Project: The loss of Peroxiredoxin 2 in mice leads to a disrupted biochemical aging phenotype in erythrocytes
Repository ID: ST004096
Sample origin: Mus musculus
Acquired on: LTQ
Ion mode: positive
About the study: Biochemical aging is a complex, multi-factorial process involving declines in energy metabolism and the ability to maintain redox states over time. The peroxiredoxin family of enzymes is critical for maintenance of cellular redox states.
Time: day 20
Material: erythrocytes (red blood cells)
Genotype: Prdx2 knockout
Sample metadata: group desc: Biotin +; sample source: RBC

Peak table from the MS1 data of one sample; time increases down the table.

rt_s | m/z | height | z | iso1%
67 | 320.9 | 1.6e4 | - | -
67 | 252.1 | 1.4e4 | - | -
67 | 606.8 | 1.3e4 | - | -
67 | 259.0 | 1.2e4 | - | -
67 | 610.0 | 9.9e3 | - | -
67 | 329.0 | 9.9e3 | - | -
67 | 343.0 | 7.8e3 | - | -
68 | 107.1 | 4.6e4 | - | -
68 | 212.9 | 4.5e4 | - | -
68 | 661.7 | 1.8e4 | - | -
68 | 243.1 | 1.7e4 | - | -
68 | 287.1 | 1.4e4 | - | -
68 | 579.8 | 7.2e3 | 1 | 58
68 | 547.0 | 2.3e4 | - | -
68 | 301.9 | 2.1e4 | - | -
68 | 342.4 | 7.9e3 | - | -
68 | 520.0 | 7.0e3 | - | -
69 | 744.0 | 2.1e4 | - | -
69 | 114.2 | 4.7e4 | - | -
69 | 209.4 | 2.0e4 | - | -
69 | 364.1 | 1.8e4 | - | -
69 | 701.2 | 1.2e4 | - | -
69 | 346.1 | 7.4e3 | - | -
70 | 613.9 | 3.7e4 | - | -
70 | 668.0 | 1.6e4 | 1 | 30
70 | 231.1 | 1.1e4 | - | -
70 | 290.1 | 1.1e4 | - | -
70 | 251.1 | 2.3e4 | - | -
70 | 292.2 | 1.7e4 | 1 | 29
70 | 291.3 | 1.0e4 | - | -
71 | 443.6 | 2.8e4 | 1 | 32
71 | 655.8 | 2.6e4 | 1 | 24
71 | 350.1 | 8.9e3 | - | -
71 | 289.1 | 1.2e4 | - | -
71 | 205.1 | 3.6e4 | - | -
71 | 233.3 | 1.1e4 | - | -
71 | 219.1 | 9.1e3 | - | -
72 | 330.1 | 1.9e4 | - | -
72 | 527.0 | 8.9e3 | - | -
72 | 236.0 | 8.8e3 | - | -
72 | 223.9 | 2.4e4 | - | -
73 | 743.9 | 2.1e4 | 1 | 35
73 | 273.1 | 8.3e3 | - | -
73 | 209.9 | 3.8e4 | - | -
73 | 121.1 | 2.4e4 | - | -
73 | 370.5 | 1.1e4 | - | -
73 | 244.1 | 7.2e3 | - | -
74 | 428.1 | 1.6e4 | 1 | 27
74 | 349.0 | 4.9e4 | - | -
74 | 685.9 | 2.1e4 | - | -
74 | 471.2 | 1.4e4 | - | -
74 | 354.2 | 1.0e4 | - | -
74 | 691.1 | 7.9e3 | - | -
74 | 209.0 | 1.1e4 | - | -
74 | 761.5 | 9.6e3 | - | -
74 | 334.0 | 9.2e3 | - | -
75 | 762.9 | 1.0e4 | 1 | 41
75 | 508.2 | 8.7e3 | - | -
75 | 383.2 | 3.4e4 | 1 | 19
76 | 247.1 | 2.1e4 | - | -
76 | 352.1 | 1.2e4 | - | -
76 | 382.1 | 7.9e3 | - | -
76 | 344.1 | 4.2e4 | 1 | 28
76 | 121.1 | 3.3e4 | - | -
76 | 391.0 | 1.7e4 | - | -
76 | 242.1 | 7.8e3 | - | -
76 | 583.8 | 7.5e3 | - | -
77 | 366.1 | 2.4e4 | 1 | 23
77 | 371.1 | 7.5e3 | - | -
77 | 276.1 | 1.3e4 | - | -
77 | 243.1 | 7.5e3 | - | -
78 | 360.1 | 4.8e4 | 1 | 17
78 | 470.1 | 3.8e4 | 1 | 23
78 | 206.1 | 1.4e4 | - | -
78 | 122.2 | 1.1e4 | - | -
78 | 237.9 | 1.1e4 | - | -
78 | 250.2 | 7.3e3 | - | -
79 | 235.0 | 2.2e4 | - | -
79 | 556.1 | 1.4e4 | 1 | 51
79 | 191.1 | 1.2e4 | - | -
79 | 332.1 | 7.7e3 | - | -
79 | 130.1 | 6.0e4 | - | -
79 | 394.5 | 4.0e4 | - | -
79 | 213.1 | 2.5e4 | - | -
79 | 228.1 | 1.1e4 | - | -
79 | 296.0 | 8.2e3 | - | -
79 | 234.0 | 3.5e4 | - | -
79 | 274.0 | 3.1e4 | 1 | 21
79 | 329.9 | 2.0e4 | - | -
79 | 424.1 | 1.8e4 | - | -
79 | 204.1 | 1.8e4 | - | -
79 | 698.2 | 1.2e4 | - | -
80 | 410.3 | 1.2e4 | - | -
80 | 385.2 | 1.1e4 | - | -
80 | 314.1 | 9.7e3 | - | -
80 | 477.0 | 9.0e3 | - | -
81 | 292.0 | 4.9e4 | 1 | 12
81 | 579.9 | 2.8e4 | 1 | 21
81 | 798.4 | 2.3e4 | 1 | 30
81 | 397.2 | 2.2e4 | - | -
